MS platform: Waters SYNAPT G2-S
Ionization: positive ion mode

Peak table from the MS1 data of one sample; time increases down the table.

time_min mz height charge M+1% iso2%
5.25 427.180 5.7e2 - - -
5.25 287.159 5.3e2 - - -
5.27 378.965 1.5e3 - - -
5.27 264.168 1.2e3 - - -
5.27 407.160 9.1e2 - - -
5.27 384.172 7.2e2 - - -
5.27 429.197 5.3e2 - - -
5.28 225.159 7.1e3 1 18 -
5.28 259.144 2.7e3 - - -
5.28 362.191 2.2e3 - - -
5.28 197.164 6.7e2 - - -
5.28 188.020 6.5e2 - - -
5.28 278.122 5.4e2 - - -
5.30 308.171 4.8e3 - - -
5.30 317.112 1.1e3 - - -
5.30 373.254 9.9e2 - - -
5.30 344.182 8.6e2 - - -
5.30 385.164 6.6e2 - - -
5.32 407.228 1.4e3 - - -
5.32 289.118 1.2e3 - - -
5.32 443.166 9.6e2 - - -
5.32 365.143 6.3e2 - - -
5.32 472.279 5.5e2 - - -
5.32 291.132 5.0e2 - - -
5.34 490.213 5.7e3 1 24 7
5.34 429.138 1.2e3 - - -
5.34 243.134 8.0e2 - - -
5.35 512.195 2.6e3 1 28 16
5.35 283.072 1.3e3 - - -
5.35 455.224 8.3e2 - - -
5.35 161.088 7.1e2 - - -
5.35 448.211 6.7e2 - - -
5.35 154.932 6.2e2 - - -
5.35 349.139 5.5e2 - - -
5.35 304.150 5.2e2 - - -
5.37 285.167 1.7e3 3 67 -
5.37 217.104 1.2e3 - - -
5.37 441.187 7.2e2 - - -
5.37 286.212 7.1e2 - - -
5.37 408.232 7.0e2 - - -
